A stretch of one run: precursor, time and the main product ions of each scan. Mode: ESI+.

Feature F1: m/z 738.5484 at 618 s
strong (>30%): 738.5522
medium (5-30%): 147.0602
weak (<5%): 208.0738 355.0462

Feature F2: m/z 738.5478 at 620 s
strong (>30%): 738.5477
weak (<5%): 282.0569

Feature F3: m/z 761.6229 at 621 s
strong (>30%): 184.0721 264.2678
medium (5-30%): 185.0765 252.2658 265.2713 506.4883 518.4968 536.5072
weak (<5%): 186.0756 247.2426 248.2452 253.2697 264.2164 266.2739 272.2585 282.2761 326.2595 507.4948 518.4405 519.4948 520.5045 537.5078 698.5516 699.5420 758.5759 759.5527

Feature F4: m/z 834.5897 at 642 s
strong (>30%): 184.0721
medium (5-30%): 185.0776 257.0899 300.0772 491.2521 647.5129 831.5820

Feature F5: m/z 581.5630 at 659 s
strong (>30%): 262.2511 263.2573
medium (5-30%): 250.2522 264.2668 280.2649 311.3009 519.4973
weak (<5%): 192.1887

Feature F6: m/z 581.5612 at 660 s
strong (>30%): 262.2501
medium (5-30%): 250.2565 263.2528 264.2639 280.2635 282.2739 518.4937
weak (<5%): 82.0490 124.0827 151.1456 203.1070 245.2295 250.0574 251.2589 281.2652 299.3055 519.5005 520.5296

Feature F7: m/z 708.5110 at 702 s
strong (>30%): 495.2617 551.3287 607.3942 608.3890 663.4595
medium (5-30%): 383.1438 440.1976 496.2726 497.2781 551.2149 552.3319 553.3343 608.3135 664.4447 665.4436
weak (<5%): 232.0716 316.8134 358.1012 552.1744 609.3969

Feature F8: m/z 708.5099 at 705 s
strong (>30%): 495.2647 551.3277 552.3315 607.3896 608.3928 663.4515
medium (5-30%): 439.2041 496.2699 553.3356 609.3973 664.4576
weak (<5%): 363.1786 383.1367 439.1520 440.2047 497.2744 551.2076 610.3984 665.4600

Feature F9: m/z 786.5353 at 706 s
strong (>30%): 124.0865 184.0710
medium (5-30%): 122.0971 123.0922 125.0863 185.0762 495.2592 551.3340 552.3334 607.3938 608.3925 663.4487 664.4539
weak (<5%): 126.1104 189.1595 439.1874 496.2754 551.2564 552.2668 553.3348 609.3914 663.3781 665.4677

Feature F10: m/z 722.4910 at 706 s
strong (>30%): 495.2642 685.4327
medium (5-30%): 439.1949 496.2579 551.3260 552.3303 553.3422 607.3219 607.3926 608.3937 639.4858 640.4983 663.4564 664.4621 685.3729 686.4363
weak (<5%): 349.1471 608.3132 641.5103 661.0031 685.3298

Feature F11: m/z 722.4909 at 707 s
strong (>30%): 551.3307 607.3942 685.4326
medium (5-30%): 439.1979 495.2627 496.2608 552.3289 608.3964 639.4988 663.4609 664.4556 686.4324
weak (<5%): 189.0105 251.0982 293.1109 425.2657 553.3381 607.2713 609.3867 640.5023 665.4492 665.4949

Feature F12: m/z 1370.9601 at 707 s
strong (>30%): 663.4535 708.5102 709.5115
medium (5-30%): 664.4563 710.5149
weak (<5%): 608.3807 665.4511 666.4766 709.3208 711.5366

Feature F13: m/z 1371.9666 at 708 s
strong (>30%): 708.5123 709.5167
medium (5-30%): 663.4543 664.4583 665.4612 710.5063
weak (<5%): 689.5088 708.3851

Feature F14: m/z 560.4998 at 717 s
strong (>30%): 560.5031
medium (5-30%): 223.8853

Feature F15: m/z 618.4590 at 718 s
strong (>30%): 560.4965 561.4984
medium (5-30%): 80.9484 475.9940 559.5186 562.5101
weak (<5%): 540.0057

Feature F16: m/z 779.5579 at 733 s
strong (>30%): 184.0724
medium (5-30%): 86.0933 120.9625 146.9811 163.0137 184.9781 185.0676 355.0729 406.8909 544.9758 561.5089 597.4765 665.4765 717.4628 719.4674 721.4869

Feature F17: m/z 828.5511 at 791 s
strong (>30%): 146.9808 184.0728 645.4891 647.4959 769.4783 770.4881 828.5560
medium (5-30%): 86.0947 116.0600 148.0010 164.9951 207.9958 211.1490 415.2124 490.2776 623.5051 624.5093 646.4050 646.4872 647.4327 648.5023 769.3154 771.4935 772.4110 772.4973 796.4883
weak (<5%): 175.1443 441.2209

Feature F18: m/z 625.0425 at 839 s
strong (>30%): 622.0303
medium (5-30%): 477.9906 540.0070 623.0344
weak (<5%): 289.9441 291.9397 331.9570 351.9591 373.9631 393.9676 413.9786 415.9730 455.9889 457.9917 475.9955 478.9912 541.0121 558.0179

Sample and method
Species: Mus musculus
Instrument: maXis
Study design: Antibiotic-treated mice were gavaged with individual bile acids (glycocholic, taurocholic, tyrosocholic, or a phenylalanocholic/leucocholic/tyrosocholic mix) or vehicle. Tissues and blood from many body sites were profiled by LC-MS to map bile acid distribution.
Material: gall bladder
Method: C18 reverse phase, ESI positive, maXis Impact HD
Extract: methanol-water (7:3)
Health: healthy
Background: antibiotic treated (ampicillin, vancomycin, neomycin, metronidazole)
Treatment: vehicle gavage
Study: Antibiotic Mice All Tissue
Keywords: Antibiotics, Bile Acids, Mice tissue
